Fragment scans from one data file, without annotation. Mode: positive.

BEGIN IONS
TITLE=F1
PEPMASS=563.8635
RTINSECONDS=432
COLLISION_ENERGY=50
110.0965 4
153.1022 12
154.0862 100
155.0894 7
171.1127 32
172.0968 25
196.1443 17
197.1284 22
214.1550 8
215.1390 6
367.2326 4
END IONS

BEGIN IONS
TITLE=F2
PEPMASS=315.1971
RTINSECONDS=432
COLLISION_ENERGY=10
172.0968 3
214.9175 1
221.1390 8
232.9279 1
245.1495 1
250.9010 1
273.9547 1
274.9500 1
285.1721 1
297.8750 1
306.1917 16
306.6932 4
315.1969 100
END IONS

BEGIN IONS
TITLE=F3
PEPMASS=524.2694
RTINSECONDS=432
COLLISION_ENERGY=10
523.3245 2
523.5265 1
523.6672 1
523.8241 1
524.0023 1
524.2692 100
END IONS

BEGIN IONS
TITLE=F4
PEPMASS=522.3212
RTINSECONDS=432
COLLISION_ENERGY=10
521.3309 1
521.5123 32
521.6600 7
521.8293 2
521.9954 5
522.3215 100
522.5208 13
END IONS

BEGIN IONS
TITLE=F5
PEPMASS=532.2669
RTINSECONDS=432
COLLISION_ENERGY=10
106.0500 2
217.0819 2
235.0925 5
363.1509 2
428.2501 2
479.7454 8
480.2467 3
480.7471 1
515.2820 1
523.2612 3
523.7606 2
532.2666 100
END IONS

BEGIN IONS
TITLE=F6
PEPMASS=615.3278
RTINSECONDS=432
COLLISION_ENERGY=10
614.6252 1
615.3274 100
615.4950 1
END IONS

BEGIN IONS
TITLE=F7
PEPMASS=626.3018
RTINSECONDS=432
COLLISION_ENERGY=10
416.2135 1
487.2506 2
569.2306 1
617.2971 1
617.7974 1
626.3016 100
END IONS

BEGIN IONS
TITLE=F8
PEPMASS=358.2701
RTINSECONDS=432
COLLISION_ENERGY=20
100.1121 1
114.0913 1
209.1648 1
227.1753 1
242.1383 1
316.9847 2
334.9956 3
335.1164 1
340.2595 1
353.1267 1
358.2698 100
END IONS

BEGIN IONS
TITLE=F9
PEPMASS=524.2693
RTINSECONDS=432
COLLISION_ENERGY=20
154.0859 1
171.1126 1
172.0967 2
184.0732 1
215.1390 1
524.2692 100
END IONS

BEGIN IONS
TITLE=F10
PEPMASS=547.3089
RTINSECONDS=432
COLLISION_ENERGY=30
86.0968 57
173.1286 100
201.1235 79
203.1391 36
240.1344 57
258.1450 37
262.2532 13
327.1662 30
329.1820 18
341.1818 10
345.1768 21
422.2403 10
440.2500 13
528.5138 11
END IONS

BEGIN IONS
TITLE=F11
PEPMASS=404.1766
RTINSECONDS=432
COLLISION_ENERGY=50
62.9817 11
129.0286 48
131.0191 47
153.1022 20
154.0862 100
172.0967 13
197.1284 17
215.0765 12
216.0605 28
233.0871 39
276.1294 15
280.1267 28
386.1665 24
404.1765 36
END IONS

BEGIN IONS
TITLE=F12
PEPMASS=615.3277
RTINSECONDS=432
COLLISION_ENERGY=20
228.1452 1
319.1243 2
448.1673 1
470.2732 1
513.7823 3
514.2844 2
576.2611 1
606.3228 1
606.8215 1
615.3274 100
END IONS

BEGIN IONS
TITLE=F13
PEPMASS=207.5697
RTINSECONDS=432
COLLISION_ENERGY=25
55.0543 24
84.9598 100
101.0598 39
102.9703 24
111.0441 40
125.9863 29
143.9968 26
144.0477 31
154.0863 63
184.0282 51
184.9693 39
197.1285 45
200.0005 98
202.0386 22
END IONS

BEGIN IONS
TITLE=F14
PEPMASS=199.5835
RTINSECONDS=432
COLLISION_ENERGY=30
114.9716 37
123.0441 33
134.0601 14
136.0615 17
145.0670 55
153.1023 64
154.0863 94
156.0728 28
166.0176 20
169.0670 23
172.0969 19
184.0282 100
185.0122 15
197.1286 26
END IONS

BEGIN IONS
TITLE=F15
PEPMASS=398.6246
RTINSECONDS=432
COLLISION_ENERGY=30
72.0805 33
84.0442 36
87.0549 12
102.0548 48
156.0763 13
232.0841 67
268.0761 37
281.0838 29
290.0989 35
311.1005 89
325.0978 100
326.0913 31
334.1031 61
381.1067 15
END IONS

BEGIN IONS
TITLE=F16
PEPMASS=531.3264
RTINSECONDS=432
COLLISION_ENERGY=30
154.0862 56
172.0968 100
263.1601 58
315.1969 10
342.2022 98
343.2055 14
367.2339 26
400.2498 32
400.7513 11
433.2656 37
445.7814 18
446.2829 7
458.2973 30
531.3259 19
END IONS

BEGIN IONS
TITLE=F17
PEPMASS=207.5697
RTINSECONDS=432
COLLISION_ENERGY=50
55.0543 42
56.9649 40
82.0652 32
84.9598 100
90.9478 22
102.9703 27
113.9637 21
129.0328 31
138.0381 54
154.0863 67
156.0106 25
174.9849 25
184.0282 22
197.0372 27
END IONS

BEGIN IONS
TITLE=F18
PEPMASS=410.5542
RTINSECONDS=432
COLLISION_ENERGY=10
86.0966 20
90.0551 100
129.1023 12
147.0764 47
204.0979 5
245.0767 11
271.1583 10
313.7028 12
327.7002 16
328.2014 5
345.1766 8
380.6951 4
387.2065 7
391.7478 5
END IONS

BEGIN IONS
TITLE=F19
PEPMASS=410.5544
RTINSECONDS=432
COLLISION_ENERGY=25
70.0290 6
84.0810 61
86.0967 39
88.0394 9
90.0552 100
102.0551 11
110.0714 9
129.1024 27
147.0766 43
211.1190 6
217.0820 10
228.1455 7
245.0769 8
341.1093 7
END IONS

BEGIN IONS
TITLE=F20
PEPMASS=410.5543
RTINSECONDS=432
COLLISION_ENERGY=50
70.0290 10
70.0653 8
84.0446 23
84.0810 100
86.0966 41
88.0396 8
90.0552 57
102.0551 14
110.0714 15
129.1024 30
147.0765 13
211.1190 50
228.1456 15
243.1342 7
END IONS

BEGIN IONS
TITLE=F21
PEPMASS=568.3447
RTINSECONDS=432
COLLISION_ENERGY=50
110.0964 8
118.0862 4
153.1021 5
154.0862 100
155.0895 7
171.1126 13
172.0968 32
196.1444 9
197.1284 27
214.1550 3
215.1390 3
246.1332 4
270.1809 5
288.1917 4
END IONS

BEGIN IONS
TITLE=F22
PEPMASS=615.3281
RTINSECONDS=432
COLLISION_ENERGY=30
84.0812 78
90.0553 27
129.1026 95
147.0767 53
211.1191 38
230.0771 26
319.1246 55
341.1095 38
448.1666 36
470.2718 36
513.7814 36
541.3089 30
576.2625 26
615.3274 100
END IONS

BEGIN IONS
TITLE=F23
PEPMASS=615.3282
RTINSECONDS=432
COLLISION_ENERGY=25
84.0812 3
129.1024 3
147.0766 3
211.1191 2
228.1454 3
319.1246 8
448.1673 5
470.2712 3
513.7827 11
514.2841 5
576.2613 2
606.3221 5
606.8231 3
615.3274 100
END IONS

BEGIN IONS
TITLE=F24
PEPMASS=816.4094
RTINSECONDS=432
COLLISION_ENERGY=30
70.0635 23
101.0694 30
131.0799 34
141.0643 44
159.0749 29
169.0956 57
191.1013 28
215.1379 31
225.1219 33
269.1232 30
270.1436 32
288.1542 100
365.1808 72
383.1912 48
END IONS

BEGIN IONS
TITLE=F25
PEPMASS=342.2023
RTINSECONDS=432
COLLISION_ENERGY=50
55.0543 4
82.0652 10
100.1121 5
110.0601 11
126.0914 9
153.1023 13
154.0863 100
155.0895 6
171.1128 16
172.0968 12
END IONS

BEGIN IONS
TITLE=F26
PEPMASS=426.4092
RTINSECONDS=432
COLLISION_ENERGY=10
425.8328 2
426.2081 80
426.2916 3
426.4087 100
426.8091 25
END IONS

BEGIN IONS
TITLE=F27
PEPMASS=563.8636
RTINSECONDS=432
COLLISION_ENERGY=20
97.9819 1
154.0864 1
171.1127 3
172.0966 6
215.1386 3
284.1066 1
342.2029 3
385.2462 1
554.8597 4
555.3561 2
563.8639 100
END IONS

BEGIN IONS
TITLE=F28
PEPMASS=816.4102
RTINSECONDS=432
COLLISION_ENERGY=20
80.9449 12
135.0000 11
287.1331 12
288.1531 83
365.1801 18
383.1901 24
416.2120 20
418.2284 10
493.2394 19
511.2495 60
529.2600 100
530.2631 11
697.3501 13
816.4090 52
END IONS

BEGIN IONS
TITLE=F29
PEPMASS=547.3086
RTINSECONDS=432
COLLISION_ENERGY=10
157.0834 1
345.1768 1
347.1924 1
428.2500 1
440.2500 1
458.2608 4
529.2986 1
547.3080 100
END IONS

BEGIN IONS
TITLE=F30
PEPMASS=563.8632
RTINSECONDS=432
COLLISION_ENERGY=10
316.7592 1
563.8637 100
END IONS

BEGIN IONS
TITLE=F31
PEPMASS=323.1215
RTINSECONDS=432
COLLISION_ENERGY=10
277.0959 3
300.9169 1
323.1214 100
END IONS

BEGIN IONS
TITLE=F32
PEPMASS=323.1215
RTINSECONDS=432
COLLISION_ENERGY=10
135.0026 1
142.9384 1
216.9551 1
265.0230 3
277.0957 13
282.2211 1
282.9047 5
282.9948 1
299.9010 1
300.9163 3
300.9330 1
300.9892 1
318.9300 1
323.1213 100
END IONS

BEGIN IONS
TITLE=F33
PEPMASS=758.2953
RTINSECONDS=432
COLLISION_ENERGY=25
72.0800 40
184.0725 100
214.1179 21
230.0764 57
240.1335 53
245.0761 22
262.1026 34
268.1284 38
337.1500 26
345.1033 29
354.1764 25
382.1714 65
480.1716 19
497.1985 65
END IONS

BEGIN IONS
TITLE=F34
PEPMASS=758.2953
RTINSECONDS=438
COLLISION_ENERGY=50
55.0533 6
70.0278 25
72.0799 100
84.0435 9
86.0956 9
87.0544 14
88.0384 14
124.9989 5
129.1013 11
136.0384 8
169.0599 8
184.0723 15
185.0548 10
240.1335 6
END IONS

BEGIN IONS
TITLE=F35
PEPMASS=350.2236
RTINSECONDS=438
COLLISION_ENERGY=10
171.1127 1
172.0968 1
189.1232 1
278.1767 1
282.9048 1
286.2002 1
341.2184 10
341.7116 1
341.7198 1
342.2128 1
350.2235 100
END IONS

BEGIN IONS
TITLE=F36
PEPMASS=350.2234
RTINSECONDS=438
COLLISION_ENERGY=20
154.0863 38
171.1128 100
172.0968 53
184.1206 35
189.1234 35
269.1732 98
277.1947 14
278.1772 35
278.1891 31
286.1999 31
332.7050 14
341.2181 81
341.7132 16
350.2235 60
END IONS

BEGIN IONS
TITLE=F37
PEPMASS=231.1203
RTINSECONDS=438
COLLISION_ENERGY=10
140.9870 2
185.0960 1
207.9662 1
208.9549 1
231.1203 100
END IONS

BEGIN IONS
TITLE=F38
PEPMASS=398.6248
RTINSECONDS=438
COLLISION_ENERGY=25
72.0798 9
84.0434 9
102.0541 21
268.0761 6
290.0990 7
311.1002 33
325.0978 78
326.0909 23
334.1031 100
367.1088 8
376.1205 22
381.1060 16
381.3149 6
390.1128 13
END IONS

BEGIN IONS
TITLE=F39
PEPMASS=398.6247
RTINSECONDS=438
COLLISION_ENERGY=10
255.1954 13
325.0995 8
334.1033 100
335.1166 16
353.1268 13
358.1321 57
376.1434 30
390.1134 18
END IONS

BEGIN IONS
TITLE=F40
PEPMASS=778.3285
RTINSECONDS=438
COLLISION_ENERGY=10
778.3280 100
END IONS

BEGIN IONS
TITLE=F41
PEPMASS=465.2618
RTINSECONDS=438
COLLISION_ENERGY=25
154.0861 6
172.0968 11
215.1386 3
217.0818 6
245.0765 5
286.6846 4
343.2267 21
343.7285 7
351.2062 5
407.7481 19
408.2496 7
408.7197 50
409.2206 19
465.2615 100
END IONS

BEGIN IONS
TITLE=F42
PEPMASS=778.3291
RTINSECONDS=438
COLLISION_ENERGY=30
70.0655 46
86.0968 100
157.0974 81
166.0535 94
183.1494 23
185.0923 86
187.0715 32
211.1443 23
277.0855 93
280.1657 48
295.0960 55
298.1764 45
355.1976 43
484.2402 51
END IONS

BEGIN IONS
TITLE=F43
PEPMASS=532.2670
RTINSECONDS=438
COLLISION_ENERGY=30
72.0811 64
84.0447 36
84.0811 26
101.0712 46
102.0552 46
106.0501 71
199.0715 15
217.0820 100
235.0926 16
241.0820 22
244.1294 13
258.1086 22
328.1139 15
345.1405 20
END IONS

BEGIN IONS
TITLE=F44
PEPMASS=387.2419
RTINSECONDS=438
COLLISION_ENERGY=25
154.0862 43
171.1128 100
172.0968 37
189.1233 12
221.1390 13
230.1541 10
243.1617 13
262.1760 17
288.1919 9
306.1917 42
306.6933 12
314.7049 69
315.1964 35
315.6977 11
END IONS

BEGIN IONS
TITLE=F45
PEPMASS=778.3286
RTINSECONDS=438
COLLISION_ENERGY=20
166.0534 4
185.0923 3
277.0852 4
295.0960 9
298.1763 4
406.1281 3
481.1599 14
484.2400 19
594.2433 5
613.2826 17
614.2853 3
714.3300 10
760.3177 4
778.3283 100
END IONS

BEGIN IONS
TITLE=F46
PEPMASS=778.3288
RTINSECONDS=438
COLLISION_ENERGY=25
86.0968 45
157.0974 34
166.0535 61
185.0923 44
277.0855 59
295.0960 70
298.1763 41
355.1976 30
456.2452 24
481.1598 59
484.2401 95
613.2826 63
714.3300 39
778.3283 100
END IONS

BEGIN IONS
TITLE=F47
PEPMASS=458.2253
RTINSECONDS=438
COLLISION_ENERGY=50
72.0808 9
83.0604 7
84.0808 58
86.0965 25
110.0713 100
129.1022 11
154.0862 75
156.0767 17
171.1128 10
172.0968 22
176.1281 11
195.0877 9
196.1445 9
197.1285 18
END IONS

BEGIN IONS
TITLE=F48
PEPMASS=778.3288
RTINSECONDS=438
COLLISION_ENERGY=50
60.0448 6
70.0655 100
74.0240 6
84.0448 10
86.0968 32
102.0553 11
157.0974 36
159.0767 5
166.0535 11
183.1494 19
185.0923 12
195.0766 6
213.0872 24
280.1656 9
END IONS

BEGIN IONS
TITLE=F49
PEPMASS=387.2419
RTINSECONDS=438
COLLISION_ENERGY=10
171.1125 1
314.7049 1
315.1964 2
378.2370 4
378.7295 3
379.2311 1
387.2419 100
END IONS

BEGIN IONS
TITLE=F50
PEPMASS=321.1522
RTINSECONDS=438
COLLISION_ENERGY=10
256.9719 1
257.8705 1
276.0202 1
279.8975 1
279.9268 1
279.9887 1
280.8924 1
280.9954 1
293.8988 2
297.8683 1
298.9735 1
303.1413 3
321.1516 100
END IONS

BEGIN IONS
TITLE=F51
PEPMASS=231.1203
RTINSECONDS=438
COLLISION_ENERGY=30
55.9346 2
56.9650 6
70.0653 4
72.0809 10
84.9598 2
86.0966 7
114.9716 14
153.9559 2
161.9611 3
166.1226 4
179.9716 5
184.0969 4
185.0960 15
231.1204 100
END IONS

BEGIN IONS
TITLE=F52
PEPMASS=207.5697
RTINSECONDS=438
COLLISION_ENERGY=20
84.9598 81
101.0598 49
111.0441 59
125.9863 75
129.0547 27
143.9969 47
144.0477 45
154.0863 32
184.0282 71
184.9693 43
190.0607 21
197.1286 37
199.0660 53
200.0005 100
END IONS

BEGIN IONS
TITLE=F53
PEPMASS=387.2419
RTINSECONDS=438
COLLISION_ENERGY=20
154.0862 18
171.1128 74
172.0968 31
189.1234 15
262.1761 12
306.1917 43
306.6935 12
314.7049 100
315.1954 78
315.6974 22
323.2182 16
378.2368 46
378.7309 24
387.2415 81
END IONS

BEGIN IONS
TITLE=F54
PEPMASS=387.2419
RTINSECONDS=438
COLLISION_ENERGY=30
153.1022 7
154.0862 77
171.1127 100
172.0967 37
172.1158 7
197.1284 11
221.1389 20
243.1616 16
262.1761 16
288.1919 11
306.1915 17
314.7048 23
342.2019 8
367.2336 12
END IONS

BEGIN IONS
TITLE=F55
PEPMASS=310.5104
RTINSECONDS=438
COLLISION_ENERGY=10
86.0965 15
88.0395 40
181.0608 18
217.0818 100
245.0769 54
278.1717 16
278.8237 32
284.8289 51
285.1625 16
286.6849 84
287.1863 21
298.8309 86
299.1650 34
304.8407 31
END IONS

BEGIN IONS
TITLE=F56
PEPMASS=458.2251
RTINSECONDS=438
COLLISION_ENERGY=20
84.0808 26
86.0965 23
110.0713 30
129.1021 28
156.0767 50
172.0969 16
308.1590 26
425.9642 8
451.4185 9
454.8202 61
455.0206 63
455.2208 39
455.4214 13
458.2250 100
END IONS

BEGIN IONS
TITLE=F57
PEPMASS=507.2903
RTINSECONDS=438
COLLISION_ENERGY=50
118.0862 5
126.0914 3
153.1021 5
154.0861 62
155.0894 4
171.1126 5
172.0967 9
196.1443 7
197.1284 7
320.1576 4
337.1844 3
362.2162 5
489.2797 6
507.2900 100
END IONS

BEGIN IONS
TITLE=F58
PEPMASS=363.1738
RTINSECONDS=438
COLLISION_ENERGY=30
70.0650 3
90.9765 6
164.9205 10
187.1073 3
248.9590 4
303.1413 100
304.1445 8
321.2099 5
339.2206 9
END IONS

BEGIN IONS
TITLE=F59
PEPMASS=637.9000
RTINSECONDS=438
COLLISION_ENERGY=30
154.0863 63
171.1128 71
172.0969 74
197.1285 29
215.1390 100
216.1422 9
288.1918 15
306.2024 47
342.2020 25
359.2289 9
379.2554 9
385.2440 16
502.3252 9
637.9006 10
END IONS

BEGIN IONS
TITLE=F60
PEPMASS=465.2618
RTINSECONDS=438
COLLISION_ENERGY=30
86.0968 20
88.0395 7
217.0820 23
245.0769 15
286.6850 28
287.1862 8
343.2269 34
343.7282 10
351.2061 29
407.7484 24
408.2501 9
408.7197 100
409.2212 28
465.2618 42
END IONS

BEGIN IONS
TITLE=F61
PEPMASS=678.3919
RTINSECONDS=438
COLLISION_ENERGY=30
154.0861 56
171.1126 5
172.0967 15
189.1233 5
197.1285 6
228.1227 5
246.1334 28
324.1915 8
337.1970 21
342.2021 100
343.2059 7
433.2655 40
434.2686 5
513.2920 6
END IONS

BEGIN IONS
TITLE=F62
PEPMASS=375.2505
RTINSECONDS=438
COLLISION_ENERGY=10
284.8902 1
289.9509 1
333.8513 1
334.1585 3
334.8726 1
334.9482 1
335.1662 2
352.9239 1
353.1993 1
375.2502 100
END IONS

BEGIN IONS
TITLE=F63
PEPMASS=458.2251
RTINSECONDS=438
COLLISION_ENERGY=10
156.0765 1
308.1581 1
444.0155 1
454.8210 2
455.0218 2
455.2227 1
455.4215 1
458.2250 100
END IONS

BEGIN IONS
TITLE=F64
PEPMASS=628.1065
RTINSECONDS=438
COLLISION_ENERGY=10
627.3292 1
627.7037 60
627.9039 100
628.1041 77
628.3049 54
628.5050 25
628.6021 2
END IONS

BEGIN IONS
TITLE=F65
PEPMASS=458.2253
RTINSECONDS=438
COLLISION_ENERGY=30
72.0808 16
84.0807 79
86.0964 52
88.0393 7
102.0549 9
110.0712 100
129.1021 29
154.0861 24
156.0767 64
171.1126 10
172.0967 39
197.1286 7
215.1393 10
266.1614 9
END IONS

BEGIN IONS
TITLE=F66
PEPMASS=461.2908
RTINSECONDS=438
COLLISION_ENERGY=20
154.0861 1
172.0965 2
215.1393 1
461.2907 100
END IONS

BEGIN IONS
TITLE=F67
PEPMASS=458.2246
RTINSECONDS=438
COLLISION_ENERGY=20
60.0447 12
84.0446 5
86.0966 13
102.0551 14
130.0500 9
148.0605 91
149.0638 4
199.0713 6
217.0820 16
235.0924 100
236.0960 7
267.1084 5
380.1925 7
449.2190 4
END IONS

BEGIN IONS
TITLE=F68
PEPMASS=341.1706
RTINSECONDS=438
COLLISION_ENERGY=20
60.0802 8
80.9474 7
136.0754 7
180.0653 3
204.9330 7
238.1071 8
258.9440 10
264.0866 3
276.9542 52
282.0970 22
294.9649 26
301.1409 5
319.0008 3
341.1709 100
END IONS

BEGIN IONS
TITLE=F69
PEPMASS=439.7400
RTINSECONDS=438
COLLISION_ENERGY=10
147.0765 2
439.7399 100
END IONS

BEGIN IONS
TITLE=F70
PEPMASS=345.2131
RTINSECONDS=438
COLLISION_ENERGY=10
93.0546 2
147.0222 1
164.9206 1
175.1189 5
233.1136 1
322.0266 3
327.2013 5
327.2530 1
327.2889 1
328.2051 1
345.2132 100
END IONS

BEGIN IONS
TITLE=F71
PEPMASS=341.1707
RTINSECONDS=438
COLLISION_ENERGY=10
80.9471 3
253.8789 2
258.9434 8
276.9540 33
294.9279 2
294.9647 18
299.8897 2
300.8777 1
300.9905 2
301.1408 6
317.8667 2
318.9064 2
319.0011 5
341.1707 100
END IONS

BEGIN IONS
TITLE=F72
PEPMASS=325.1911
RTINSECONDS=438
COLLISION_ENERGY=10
324.1915 1
324.2893 1
325.1910 100
325.2913 1
END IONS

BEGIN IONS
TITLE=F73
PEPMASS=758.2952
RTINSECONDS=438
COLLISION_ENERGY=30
70.0280 16
72.0801 100
87.0546 25
184.0726 75
214.1179 25
230.0765 56
240.1336 72
245.0762 18
268.1286 33
312.1185 17
337.1500 36
345.1033 21
382.1714 27
497.1984 26
END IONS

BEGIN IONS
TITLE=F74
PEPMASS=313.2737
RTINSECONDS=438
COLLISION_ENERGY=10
248.9004 1
295.2266 1
313.2736 100
END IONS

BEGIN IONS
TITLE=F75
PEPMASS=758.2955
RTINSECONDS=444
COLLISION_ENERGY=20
184.0726 85
230.0764 29
262.1026 49
268.1286 19
344.1195 16
354.1765 17
360.1030 18
377.1295 28
382.1715 79
474.1459 27
491.1730 17
497.1984 100
611.2420 16
612.2256 33
END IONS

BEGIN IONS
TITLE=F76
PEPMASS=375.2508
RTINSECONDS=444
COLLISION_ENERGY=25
72.0791 1
80.9464 3
82.9432 1
90.9750 1
232.9274 2
250.9379 1
264.8724 2
282.8828 2
292.9261 1
333.8515 2
334.1584 2
335.1665 3
351.8245 1
375.2504 100
END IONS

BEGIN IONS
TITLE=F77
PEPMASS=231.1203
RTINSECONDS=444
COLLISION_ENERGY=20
114.9712 1
185.0960 3
208.9549 1
231.1203 100
END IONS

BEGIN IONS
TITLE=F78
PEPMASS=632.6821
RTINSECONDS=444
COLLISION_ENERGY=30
120.0784 28
129.0999 38
172.0695 29
175.1168 13
319.1386 21
526.6371 10
594.6669 15
595.0015 13
613.3598 15
621.3346 13
627.0066 48
627.3408 47
627.6747 23
632.6817 100
END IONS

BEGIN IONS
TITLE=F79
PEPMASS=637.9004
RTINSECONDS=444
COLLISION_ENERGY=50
110.0964 5
118.0862 4
153.1022 6
154.0862 100
155.0895 6
171.1127 15
172.0968 19
196.1444 11
197.1285 23
214.1549 4
215.1391 8
367.2331 4
END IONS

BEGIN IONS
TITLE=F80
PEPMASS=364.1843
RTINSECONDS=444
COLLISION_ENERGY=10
363.2316 3
363.7328 1
364.1843 100
364.2561 1
364.3569 1
END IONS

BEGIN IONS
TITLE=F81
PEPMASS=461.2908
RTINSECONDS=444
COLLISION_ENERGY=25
154.0862 2
171.1125 1
172.0967 5
215.1387 1
374.2224 1
443.2497 1
461.2907 100
END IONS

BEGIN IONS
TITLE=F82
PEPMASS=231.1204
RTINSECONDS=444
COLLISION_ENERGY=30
56.9644 2
84.9594 5
102.9699 2
114.9712 4
161.9609 1
167.9507 1
179.9714 1
185.0961 12
192.9105 2
208.8831 1
208.9546 3
210.9215 1
226.8936 1
231.1204 100
END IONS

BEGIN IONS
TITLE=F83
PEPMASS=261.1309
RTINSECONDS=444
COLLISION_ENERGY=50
56.9649 26
60.0808 5
70.0652 27
71.0856 5
84.9597 23
85.0284 100
86.0317 5
91.0543 8
102.9703 5
107.0491 34
113.0709 5
136.0757 11
165.9235 7
261.1308 14
END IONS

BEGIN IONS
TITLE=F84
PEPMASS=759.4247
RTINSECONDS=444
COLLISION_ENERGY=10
184.0735 2
555.2038 1
684.2460 1
759.4240 100
END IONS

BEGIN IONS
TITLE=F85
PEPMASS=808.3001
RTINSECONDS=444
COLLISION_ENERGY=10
514.1962 2
643.2545 2
744.3019 1
808.2995 100
END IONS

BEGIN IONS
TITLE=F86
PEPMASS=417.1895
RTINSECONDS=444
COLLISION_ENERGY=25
72.0808 33
86.0965 67
88.0394 73
110.0713 100
156.0768 52
172.0968 19
185.0557 76
201.1234 16
203.0663 35
213.0982 30
231.0611 25
350.1565 18
376.0822 18
398.8573 19
END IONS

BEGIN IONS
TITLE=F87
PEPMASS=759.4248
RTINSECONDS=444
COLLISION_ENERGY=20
101.0712 3
129.1025 5
184.0735 27
240.1345 4
258.1086 5
260.1970 8
353.1820 7
371.1927 6
389.2396 5
482.2249 4
500.2348 9
628.3296 4
741.4131 10
759.4241 100
END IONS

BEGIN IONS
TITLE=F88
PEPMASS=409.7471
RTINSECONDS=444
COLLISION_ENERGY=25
154.0862 30
172.0968 100
173.1002 8
197.1285 4
215.1390 12
243.1521 5
328.2047 14
328.7060 4
337.2095 5
400.7420 12
401.2431 5
409.7465 3
END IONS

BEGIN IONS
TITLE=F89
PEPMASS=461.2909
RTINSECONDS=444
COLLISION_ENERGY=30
58.0652 3
102.0914 3
145.0969 1
146.0809 1
154.0862 6
171.1126 2
172.0968 6
175.1438 1
197.1282 1
215.1389 1
374.2223 5
374.7236 2
443.2491 1
461.2907 100
END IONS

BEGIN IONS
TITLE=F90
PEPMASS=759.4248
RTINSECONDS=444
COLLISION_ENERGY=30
84.0448 17
84.0811 17
101.0713 81
129.1025 100
184.0735 64
197.1286 15
215.1392 26
225.1235 24
240.1344 58
241.0821 19
258.1087 40
260.1970 48
353.1819 45
371.1925 28
END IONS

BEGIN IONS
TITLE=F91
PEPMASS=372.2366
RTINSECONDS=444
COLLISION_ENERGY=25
154.0862 77
171.1128 36
172.0968 85
206.1434 26
214.1550 18
215.1389 13
269.1734 100
278.1785 69
290.6942 16
299.6995 71
300.2015 20
342.2019 15
363.2314 37
363.7331 12
END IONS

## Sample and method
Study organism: Homo sapiens
Data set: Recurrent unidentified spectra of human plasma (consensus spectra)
